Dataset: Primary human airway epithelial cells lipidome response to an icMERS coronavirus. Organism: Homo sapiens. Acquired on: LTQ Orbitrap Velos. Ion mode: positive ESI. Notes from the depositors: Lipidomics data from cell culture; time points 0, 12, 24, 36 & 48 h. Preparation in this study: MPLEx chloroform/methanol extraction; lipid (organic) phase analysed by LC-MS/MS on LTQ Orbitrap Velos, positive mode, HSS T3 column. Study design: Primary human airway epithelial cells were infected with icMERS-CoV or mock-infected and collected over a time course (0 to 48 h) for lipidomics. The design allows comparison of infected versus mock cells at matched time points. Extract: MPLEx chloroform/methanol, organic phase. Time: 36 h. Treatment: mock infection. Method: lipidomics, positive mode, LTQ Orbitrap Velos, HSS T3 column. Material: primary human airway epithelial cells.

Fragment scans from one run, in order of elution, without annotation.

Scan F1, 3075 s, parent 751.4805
184.0435|0.133,647.5481|0.206,705.5555|1.000

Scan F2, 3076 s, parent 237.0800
116.9681|0.920,134.9786|0.110,195.0359|1.000,237.0831|0.054

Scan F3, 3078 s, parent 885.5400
283.0010|1.000,603.6041|0.497,625.5863|0.674,643.6218|0.084

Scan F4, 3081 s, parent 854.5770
175.1709|0.082,311.3617|0.072,369.4312|0.140,370.4175|0.084,574.0255|0.084,594.6622|0.071,599.6686|0.073,652.6600|0.118,653.7554|0.250,654.7687|0.247,734.7249|0.136,735.7081|0.082,739.6921|0.069,753.6848|0.088,756.7645|0.097,778.6241|0.240,794.6096|0.313,796.7167|0.210,819.8436|0.076,824.8958|0.075,836.6998|1.000,837.6730|0.487

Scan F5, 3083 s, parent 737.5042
184.0124|1.000,184.9795|0.113,551.6881|0.042,552.5933|0.321,596.5766|0.048,639.6088|0.255,679.4822|0.576,719.7662|0.081

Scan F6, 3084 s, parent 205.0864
104.0069|0.062,105.1133|0.047,121.1294|0.306,123.1663|0.064,128.1135|0.223,135.1638|0.309,147.1865|0.191,149.1134|1.000,159.2087|0.042,161.1597|0.074,177.0798|0.088,186.9907|0.419,188.1225|0.503

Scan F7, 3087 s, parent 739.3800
365.3237|0.051,598.5692|0.413,721.7024|0.157,722.3958|1.000

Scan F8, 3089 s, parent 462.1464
149.0449|0.207,150.0441|0.062,167.0556|0.060,225.0422|0.052,226.0420|0.058,341.0163|0.139,342.0184|0.475,359.0281|0.283,360.0285|1.000,430.0885|0.267

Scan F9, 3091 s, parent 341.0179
281.3183|0.085,322.3821|0.054,323.3623|0.165,324.9759|1.000

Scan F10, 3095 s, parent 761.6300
184.0966|0.776,185.0815|0.147,491.2732|0.067,507.2218|0.058,523.4927|0.073,575.7513|0.145,576.6069|1.000,577.6027|0.070,620.6138|0.268,632.5277|0.049,702.5265|0.054,703.7109|0.107,718.5723|0.043,743.6663|0.099,744.6562|0.048

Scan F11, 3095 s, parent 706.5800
184.0731|1.000,185.0767|0.333,186.0774|0.257

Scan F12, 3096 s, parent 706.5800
184.0188|1.000,185.0077|0.333,186.0113|0.224,687.6571|0.100,688.6553|0.114

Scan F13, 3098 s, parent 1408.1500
703.6947|0.629,704.6975|1.000,705.6639|0.392,886.7776|0.401,887.7629|0.682,888.7598|0.359

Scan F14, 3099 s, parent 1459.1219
703.6473|0.492,756.6256|0.798,770.7369|0.070,939.7024|1.000

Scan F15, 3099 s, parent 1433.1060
703.6919|0.608,730.6440|0.767,744.6588|0.086,913.6913|1.000

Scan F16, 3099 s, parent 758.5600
184.0772|1.000,185.0475|0.273,186.0383|0.104

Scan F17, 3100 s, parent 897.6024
227.1074|0.141,283.1857|0.225,525.7331|0.211,545.5330|0.124,615.6879|0.153,627.8746|0.161,637.5292|0.258,703.7611|0.473,712.8490|0.429,720.1794|0.202,756.7354|0.349,780.6857|1.000,781.4844|0.272,811.8329|0.178,836.8678|0.178,837.8533|0.177,838.9729|0.670,853.7798|0.148,867.8138|0.253,879.7572|0.869,881.0728|0.467,888.7181|0.379

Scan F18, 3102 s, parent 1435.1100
703.6702|0.465,704.6680|0.555,705.6792|0.200,730.6138|0.488,731.6166|0.750,732.6328|0.317,744.6724|0.042,745.6445|0.063,913.7655|0.594,914.7587|1.000,915.7296|0.435

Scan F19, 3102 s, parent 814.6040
184.0618|0.125,627.6985|0.180,628.6260|0.148,629.6143|1.000,756.7150|0.089,796.8240|0.048

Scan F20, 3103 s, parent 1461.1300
703.6920|0.379,704.6732|0.521,705.6670|0.155,730.6716|0.095,731.6702|0.063,756.6643|0.495,757.6852|0.729,758.6884|0.309,770.6337|0.043,771.6907|0.079,939.7644|0.588,940.7695|1.000,941.7291|0.448

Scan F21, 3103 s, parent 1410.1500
98.9843|0.041,124.9999|0.102,184.0733|1.000,185.0769|0.207,186.0776|0.110

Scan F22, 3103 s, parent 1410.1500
703.6803|0.366,704.7100|0.871,705.7123|1.000,706.7109|0.667,707.6746|0.194,718.7211|0.043,720.7122|0.042,886.9020|0.107,887.8412|0.453,888.8123|0.789,889.7869|0.683,890.7635|0.286

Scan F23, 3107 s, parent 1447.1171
703.6689|0.607,704.6907|0.356,717.7183|0.043,718.7332|0.053,744.6218|0.844,745.6327|0.599,758.6523|0.081,759.6886|0.065,927.7369|1.000,928.7410|0.825

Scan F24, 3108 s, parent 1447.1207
703.6848|0.520,744.6509|0.782,758.7491|0.095,927.7131|1.000

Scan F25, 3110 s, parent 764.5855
577.6188|0.163,578.6644|0.203,579.6184|1.000,623.6844|0.077,706.6218|0.259

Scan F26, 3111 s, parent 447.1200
149.0235|0.121,149.0448|0.254,151.0417|0.085,167.0546|0.063,184.0728|0.072,225.0457|0.044,341.0182|0.087,342.0199|0.064,343.0158|0.414,359.0276|0.164,360.0290|0.160,361.0261|1.000,431.0848|0.140

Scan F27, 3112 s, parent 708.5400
184.0734|1.000,185.0770|0.252,186.0777|0.104

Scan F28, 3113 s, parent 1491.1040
703.8082|0.325,704.7889|0.131,705.7481|0.140,706.7528|0.577,708.7704|0.180,728.8078|0.140,729.6823|0.133,730.6360|0.136,757.7566|0.155,759.3347|0.160,762.7115|0.144,784.7216|0.413,785.8483|0.191,786.8339|0.644,787.8030|0.179,788.8219|0.646,789.8051|0.418,800.8431|0.230,803.8904|0.135,971.8806|1.000,972.8514|0.301,1474.5232|0.156

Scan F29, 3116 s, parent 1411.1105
703.7031|0.043,704.7097|0.076,706.0186|0.105,706.6677|1.000,707.6425|0.110,708.6408|0.069,720.6322|0.179,889.6631|0.099,890.7485|0.115,891.7389|0.107

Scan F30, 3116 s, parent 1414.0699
706.6919|0.839,707.6543|1.000,708.6251|0.293,720.6626|0.119,721.6783|0.146,722.6726|0.048,889.7019|0.051,890.7395|0.066,891.7201|0.042
